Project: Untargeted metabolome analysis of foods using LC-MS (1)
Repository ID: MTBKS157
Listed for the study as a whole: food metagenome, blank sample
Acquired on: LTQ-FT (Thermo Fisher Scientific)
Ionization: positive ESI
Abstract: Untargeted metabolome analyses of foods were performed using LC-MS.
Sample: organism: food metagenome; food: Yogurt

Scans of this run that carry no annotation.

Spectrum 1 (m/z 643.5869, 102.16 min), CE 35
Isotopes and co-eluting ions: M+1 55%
m/z 627.4118 : 21 | 626.4122 : 53 | 625.4908 : 100 | 614.7906 : 37 | 612.0338 : 21 | 610.4841 : 13 | 607.5729 : 20 | 601.6996 : 8 | 600.3561 : 10 | 594.0829 : 8 | 583.5427 : 10 | 576.3237 : 16 | 572.7303 : 9 | 556.2230 : 16 | 555.3604 : 11 | 533.9391 : 11 | 527.0670 : 7 | 522.1448 : 19 | 515.5652 : 12 | 493.3862 : 19 | 491.8624 : 18 | 457.0532 : 11 | 443.3228 : 8 | 437.4130 : 12 | 434.3436 : 26 | 421.9085 : 7 | 396.3507 : 10 | 374.4250 : 7 | 368.9967 : 8 | 336.9446 : 12 | 301.1214 : 9 | 287.7592 : 28 | 238.3007 : 11 | 237.2293 : 9 | 221.0509 : 16 | 192.8906 : 11

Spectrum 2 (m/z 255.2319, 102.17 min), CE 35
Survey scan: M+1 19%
m/z 237.2334 : 100 | 219.2520 : 23 | 199.0917 : 5 | 185.0726 : 6 | 171.0723 : 8 | 156.9407 : 5

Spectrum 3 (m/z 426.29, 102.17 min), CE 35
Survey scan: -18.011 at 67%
m/z 409.3020 : 19 | 408.3096 : 100 | 394.7726 : 9 | 391.6526 : 5 | 385.4157 : 6 | 384.1790 : 4 | 381.7386 : 4 | 379.7247 : 7 | 373.1156 : 21 | 353.3786 : 4 | 343.8531 : 5 | 340.8969 : 4 | 336.3853 : 4 | 326.2438 : 11 | 324.3117 : 4 | 306.7251 : 6 | 301.3323 : 21 | 289.1117 : 15 | 272.2795 : 6 | 249.0281 : 12 | 239.0842 : 4 | 210.9358 : 7 | 202.9769 : 5 | 190.2237 : 5 | 186.8899 : 12 | 184.0416 : 5 | 170.9636 : 5 | 170.1682 : 4

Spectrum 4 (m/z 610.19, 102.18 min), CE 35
m/z 592.6122 : 14 | 591.4958 : 32 | 576.7917 : 4 | 370.9171 : 10 | 355.1115 : 100 | 327.3334 : 9 | 281.1194 : 4 | 267.1656 : 17

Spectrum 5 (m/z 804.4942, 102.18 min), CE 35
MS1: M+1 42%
m/z 787.3019 : 100 | 786.0568 : 6 | 683.3619 : 15 | 673.1991 : 5 | 654.9711 : 4 | 626.5905 : 5 | 611.3429 : 6 | 557.5450 : 5 | 551.3095 : 5 | 439.4806 : 6 | 428.6850 : 5 | 403.1046 : 5 | 393.1496 : 11 | 353.4109 : 4

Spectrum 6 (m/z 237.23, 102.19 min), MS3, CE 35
m/z 219.1647 : 100 | 163.1268 : 6 | 149.1544 : 5 | 134.8208 : 5 | 109.0311 : 4

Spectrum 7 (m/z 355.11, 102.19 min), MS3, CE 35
m/z 339.0540 : 5 | 284.9422 : 19 | 267.0957 : 100

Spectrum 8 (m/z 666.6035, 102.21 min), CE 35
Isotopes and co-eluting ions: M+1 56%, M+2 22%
m/z 649.3916 : 21 | 648.5406 : 100 | 634.5087 : 30 | 633.2293 : 14 | 631.4691 : 8 | 630.2155 : 7 | 620.4454 : 12 | 617.4533 : 31 | 613.0890 : 9 | 610.2840 : 28 | 609.2252 : 8 | 605.5121 : 6 | 599.3948 : 21 | 581.5665 : 24 | 576.3817 : 7 | 573.2709 : 9 | 566.8268 : 7 | 563.5733 : 7 | 554.8141 : 16 | 554.1760 : 9 | 522.7094 : 8 | 521.4904 : 7 | 509.5516 : 7 | 508.1935 : 18 | 498.3220 : 7 | 488.9103 : 20 | 484.5453 : 10 | 477.3290 : 6 | 476.3785 : 7 | 472.5187 : 11 | 436.0725 : 17 | 383.4448 : 8 | 369.1754 : 6 | 270.1160 : 8 | 255.2336 : 10 | 237.2204 : 21

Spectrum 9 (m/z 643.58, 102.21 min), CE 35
m/z 626.4158 : 55 | 625.5540 : 100 | 624.6121 : 15 | 615.7313 : 21 | 613.6424 : 8 | 612.3630 : 58 | 607.6114 : 21 | 602.0353 : 9 | 597.1258 : 11 | 594.2634 : 25 | 579.8940 : 12 | 577.4970 : 8 | 573.3146 : 26 | 572.7141 : 16 | 555.0287 : 11 | 547.9929 : 21 | 534.4078 : 13 | 526.5817 : 10 | 508.3311 : 23 | 507.4999 : 8 | 495.2202 : 9 | 492.1788 : 12 | 489.1446 : 12 | 482.2433 : 9 | 467.8065 : 19 | 434.2602 : 20 | 433.2372 : 20 | 411.4134 : 14 | 375.8590 : 7 | 374.4418 : 9 | 372.2128 : 10 | 310.0901 : 8 | 294.3272 : 7 | 222.2166 : 8 | 217.1841 : 10 | 191.0635 : 10

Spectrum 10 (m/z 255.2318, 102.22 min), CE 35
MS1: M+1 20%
m/z 237.2213 : 100 | 219.1648 : 18 | 199.0959 : 8 | 185.0134 : 4 | 171.1849 : 7 | 156.9013 : 9

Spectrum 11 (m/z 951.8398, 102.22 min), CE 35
m/z 937.8397 : 89 | 936.4265 : 100 | 923.2195 : 5 | 918.5610 : 5 | 874.4734 : 5 | 832.4857 : 6 | 810.8343 : 4 | 795.7842 : 4 | 699.1448 : 4 | 698.5435 : 9 | 676.6567 : 5 | 656.4022 : 15 | 640.5172 : 8 | 594.1136 : 14 | 493.3846 : 5 | 433.2863 : 5 | 432.2412 : 11 | 431.4499 : 7 | 356.1336 : 5

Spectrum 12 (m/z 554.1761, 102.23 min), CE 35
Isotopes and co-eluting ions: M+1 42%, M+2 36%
m/z 537.8848 : 8 | 537.1092 : 81 | 536.2655 : 100 | 535.3665 : 46 | 525.7454 : 13 | 523.3096 : 36 | 522.6423 : 66 | 518.9386 : 9 | 507.3067 : 6 | 505.1308 : 31 | 493.5409 : 5 | 480.2690 : 5 | 449.3080 : 8 | 424.4828 : 10 | 419.1343 : 52 | 416.2600 : 6 | 389.2484 : 10 | 373.1574 : 8 | 371.0009 : 25 | 364.0916 : 15 | 344.9103 : 25 | 341.3032 : 6 | 333.0507 : 6 | 315.1463 : 9 | 297.3560 : 7 | 286.9629 : 25 | 221.0602 : 9

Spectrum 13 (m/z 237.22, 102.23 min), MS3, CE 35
m/z 219.1737 : 100 | 177.1795 : 5 | 149.1319 : 6 | 108.9767 : 5

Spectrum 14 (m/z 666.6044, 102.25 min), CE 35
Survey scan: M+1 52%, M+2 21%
m/z 649.3076 : 38 | 648.2957 : 34 | 635.7595 : 100 | 616.0256 : 7 | 599.7357 : 91 | 596.3427 : 10 | 583.6185 : 11 | 575.4738 : 35 | 573.5189 : 7 | 565.4151 : 22 | 563.9183 : 19 | 514.0807 : 42 | 504.2181 : 20 | 498.6948 : 25 | 497.4982 : 11 | 493.5740 : 10 | 468.1759 : 8 | 442.1011 : 13 | 429.0352 : 7 | 390.2782 : 18 | 387.2213 : 14 | 374.8513 : 15 | 355.4063 : 5 | 295.1868 : 20 | 177.1653 : 17

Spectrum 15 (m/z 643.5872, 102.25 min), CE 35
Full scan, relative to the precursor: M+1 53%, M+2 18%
m/z 626.4996 : 72 | 625.8979 : 100 | 624.9420 : 45 | 617.2366 : 13 | 612.3083 : 12 | 609.2664 : 6 | 608.5335 : 21 | 607.1661 : 22 | 599.8959 : 14 | 594.2961 : 24 | 579.6381 : 8 | 572.8716 : 6 | 555.1375 : 19 | 538.4846 : 20 | 508.2561 : 14 | 506.6181 : 5 | 485.4665 : 7 | 467.8610 : 7 | 463.4185 : 7 | 455.3992 : 13 | 441.0656 : 10 | 439.2236 : 14 | 434.2206 : 13 | 385.7444 : 11 | 376.1064 : 9 | 375.3083 : 12 | 374.4495 : 7 | 372.1809 : 7 | 358.2991 : 11 | 336.6714 : 23 | 324.9781 : 6 | 318.1979 : 7 | 313.9614 : 5 | 280.2041 : 13 | 201.0185 : 10 | 197.7772 : 10

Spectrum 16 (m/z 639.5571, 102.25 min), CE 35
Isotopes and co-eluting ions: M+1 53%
m/z 623.3905 : 24 | 622.5180 : 100 | 621.4664 : 82 | 612.5301 : 45 | 611.5449 : 52 | 583.4094 : 4 | 573.5095 : 8 | 508.3454 : 6 | 430.0161 : 9 | 407.9512 : 9 | 406.9390 : 16 | 390.2844 : 28 | 389.1906 : 55 | 373.3709 : 14 | 372.3348 : 16 | 371.3847 : 44 | 369.2968 : 20 | 361.7917 : 5 | 359.2075 : 10 | 354.1458 : 7 | 341.1207 : 9 | 335.9055 : 4 | 327.3820 : 5 | 283.2587 : 8 | 189.1383 : 6

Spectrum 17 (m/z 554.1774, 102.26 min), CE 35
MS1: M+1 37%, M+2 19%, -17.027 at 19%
m/z 537.7496 : 7 | 537.0505 : 100 | 535.6328 : 46 | 518.6165 : 7 | 486.2397 : 5 | 482.3298 : 5 | 469.2761 : 6 | 419.2181 : 5 | 371.2061 : 16 | 355.3499 : 12 | 344.7645 : 7 | 329.2762 : 5 | 325.3826 : 4 | 313.2421 : 7 | 296.9115 : 5 | 287.2350 : 4 | 273.0762 : 9

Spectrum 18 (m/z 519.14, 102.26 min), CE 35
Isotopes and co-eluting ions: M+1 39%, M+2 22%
m/z 503.0341 : 63 | 501.3461 : 16 | 500.3732 : 15 | 487.1147 : 8 | 483.4351 : 10 | 482.5242 : 7 | 468.9704 : 9 | 463.4411 : 10 | 451.2274 : 7 | 298.8063 : 8 | 296.8461 : 8 | 281.0807 : 100 | 267.3157 : 4

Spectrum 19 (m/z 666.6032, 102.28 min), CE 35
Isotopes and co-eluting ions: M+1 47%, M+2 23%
m/z 649.4031 : 34 | 648.4688 : 100 | 635.5065 : 28 | 631.4550 : 11 | 630.4052 : 16 | 618.9908 : 11 | 613.2113 : 16 | 610.2458 : 10 | 607.6365 : 12 | 599.5460 : 7 | 596.1645 : 11 | 594.3268 : 5 | 591.8289 : 7 | 587.5405 : 5 | 553.5910 : 5 | 521.4410 : 13 | 520.7001 : 7 | 498.5127 : 5 | 493.5433 : 5 | 480.1917 : 7 | 478.4933 : 5 | 467.3303 : 7 | 446.1322 : 11 | 441.4354 : 11 | 426.4491 : 9 | 423.4684 : 5 | 413.0901 : 24 | 396.3593 : 5 | 373.1737 : 7 | 356.2063 : 6 | 316.0630 : 9 | 308.1932 : 14 | 284.2070 : 9 | 269.1765 : 5 | 243.0396 : 13 | 233.2129 : 5

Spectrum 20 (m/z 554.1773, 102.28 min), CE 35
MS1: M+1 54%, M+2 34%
m/z 537.4416 : 91 | 536.4935 : 100 | 522.3854 : 19 | 519.5714 : 6 | 518.9186 : 18 | 517.6844 : 7 | 509.3898 : 5 | 508.4192 : 10 | 505.4095 : 9 | 504.4684 : 16 | 485.7589 : 5 | 455.0406 : 11 | 403.0615 : 28 | 371.6788 : 5 | 370.9720 : 18 | 354.9706 : 4 | 331.7303 : 13 | 319.1114 : 4 | 287.8849 : 6 | 267.2261 : 4 | 243.0728 : 6 | 204.9754 : 10 | 166.9811 : 10

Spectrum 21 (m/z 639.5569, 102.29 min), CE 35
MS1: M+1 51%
m/z 623.5153 : 24 | 622.5541 : 59 | 621.5576 : 100 | 612.5861 : 43 | 611.6708 : 46 | 605.3613 : 7 | 597.5023 : 9 | 594.3599 : 6 | 580.3524 : 4 | 564.5335 : 10 | 552.6508 : 9 | 549.4752 : 5 | 539.4833 : 6 | 536.5422 : 7 | 535.2416 : 4 | 513.6761 : 10 | 468.1818 : 6 | 429.8824 : 5 | 425.4252 : 7 | 407.7305 : 17 | 406.9465 : 30 | 390.4150 : 39 | 389.3804 : 57 | 387.3524 : 6 | 372.3289 : 11 | 371.2629 : 71 | 369.2068 : 18 | 340.9965 : 6 | 335.2581 : 9 | 331.2513 : 5 | 323.3712 : 6 | 283.3187 : 7 | 195.1615 : 7 | 189.1389 : 4 | 186.9982 : 6

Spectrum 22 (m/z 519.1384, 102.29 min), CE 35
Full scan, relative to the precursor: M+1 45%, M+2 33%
m/z 503.1026 : 97 | 501.6027 : 20 | 500.3663 : 7 | 488.4775 : 7 | 487.2372 : 9 | 486.5397 : 5 | 483.2037 : 7 | 469.4194 : 21 | 463.1551 : 8 | 459.4752 : 7 | 431.2350 : 6 | 415.1215 : 4 | 414.5076 : 4 | 413.4082 : 6 | 351.4091 : 4 | 341.2307 : 8 | 287.2996 : 7 | 281.1407 : 100

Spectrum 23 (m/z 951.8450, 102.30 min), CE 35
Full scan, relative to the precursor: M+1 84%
m/z 938.0220 : 80 | 937.1649 : 100 | 936.2385 : 87 | 910.5906 : 7 | 894.3953 : 21 | 877.3425 : 9 | 876.6335 : 6 | 865.1395 : 10 | 848.4025 : 13 | 847.4900 : 7 | 832.2999 : 61 | 805.7390 : 5 | 804.5840 : 8 | 788.4970 : 8 | 781.1123 : 5 | 742.5367 : 8 | 728.7288 : 7 | 698.1653 : 5 | 613.0638 : 4 | 610.2162 : 4 | 550.1749 : 4 | 526.5860 : 9 | 522.1672 : 6 | 486.2888 : 5 | 449.8041 : 6 | 434.1571 : 7 | 433.1500 : 13 | 432.0240 : 27 | 423.1168 : 6 | 412.3142 : 12 | 329.6612 : 4

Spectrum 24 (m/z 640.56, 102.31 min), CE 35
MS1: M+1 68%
m/z 622.5274 : 100 | 621.4797 : 89 | 612.6491 : 21 | 611.7839 : 40 | 604.9013 : 6 | 594.7565 : 9 | 591.6667 : 5 | 590.7429 : 10 | 573.2662 : 15 | 570.5419 : 8 | 549.6564 : 4 | 539.2516 : 6 | 519.3430 : 4 | 464.2347 : 7 | 442.1178 : 5 | 430.3458 : 6 | 406.9425 : 22 | 402.1518 : 5 | 397.2473 : 9 | 390.3361 : 53 | 389.3016 : 62 | 388.1114 : 4 | 387.4214 : 5 | 372.3938 : 23 | 371.3671 : 29 | 370.3995 : 12 | 369.3464 : 17 | 359.3212 : 7 | 353.1713 : 5 | 342.7037 : 4 | 336.2400 : 6 | 221.0901 : 6

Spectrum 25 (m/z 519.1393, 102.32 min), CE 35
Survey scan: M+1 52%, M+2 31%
m/z 503.0831 : 75 | 500.4694 : 5 | 483.1826 : 6 | 469.3218 : 6 | 415.0510 : 5 | 321.9531 : 5 | 298.9876 : 8 | 281.0310 : 100

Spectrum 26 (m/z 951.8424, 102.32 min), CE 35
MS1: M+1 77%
m/z 937.8799 : 96 | 936.5405 : 100 | 935.6452 : 33 | 922.4674 : 6 | 918.5306 : 6 | 899.8287 : 6 | 892.0743 : 6 | 865.4092 : 5 | 832.0888 : 47 | 814.4118 : 5 | 787.4348 : 6 | 763.4672 : 5 | 742.4073 : 8 | 702.6609 : 9 | 701.6971 : 6 | 699.7582 : 8 | 698.5345 : 10 | 639.7287 : 4 | 626.7369 : 6 | 560.2335 : 6 | 478.3159 : 19 | 463.3163 : 7 | 448.3748 : 15 | 415.2771 : 8 | 389.0039 : 4 | 373.2209 : 4

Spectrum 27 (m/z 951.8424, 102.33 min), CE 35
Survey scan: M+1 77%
m/z 936.9468 : 100 | 935.6548 : 74 | 934.9382 : 32 | 934.1165 : 12 | 893.7964 : 8 | 846.8074 : 8 | 831.4595 : 20 | 785.3353 : 6 | 754.3312 : 8 | 727.1076 : 12 | 702.3705 : 11 | 701.2359 : 6 | 609.0617 : 5 | 548.8802 : 5 | 523.3348 : 12 | 461.0460 : 12 | 459.2909 : 10 | 441.2410 : 9 | 431.9095 : 8 | 431.0892 : 6 | 387.9823 : 6

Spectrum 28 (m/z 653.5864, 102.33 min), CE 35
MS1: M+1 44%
m/z 635.5686 : 100 | 625.5237 : 7 | 621.6381 : 6 | 620.4825 : 5 | 609.7939 : 4 | 599.6773 : 20 | 595.3690 : 7 | 565.4391 : 6 | 533.4822 : 5 | 527.2693 : 8 | 509.3622 : 23 | 471.5481 : 24 | 443.4927 : 16 | 431.4492 : 15 | 425.4161 : 11 | 406.8683 : 8 | 401.2844 : 28 | 389.4279 : 15 | 383.3496 : 79 | 380.2141 : 5 | 372.2191 : 6 | 369.3325 : 6 | 355.3229 : 16 | 342.0105 : 4 | 341.1053 : 5 | 323.3871 : 4 | 265.3127 : 11 | 243.1367 : 4 | 205.1209 : 9 | 201.0557 : 4

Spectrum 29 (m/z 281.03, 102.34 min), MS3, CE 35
m/z 265.1460 : 100

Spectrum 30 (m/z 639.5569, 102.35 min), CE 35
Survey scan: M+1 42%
m/z 622.3322 : 6 | 621.4296 : 100 | 612.1434 : 9 | 611.5090 : 46 | 608.5301 : 5 | 593.3726 : 9 | 590.3557 : 4 | 575.3712 : 7 | 569.4987 : 12 | 563.3712 : 7 | 429.9211 : 6 | 407.1083 : 14 | 390.9063 : 11 | 389.2637 : 29 | 386.9414 : 8 | 371.3085 : 27 | 369.3599 : 33 | 309.3344 : 5 | 300.9982 : 6
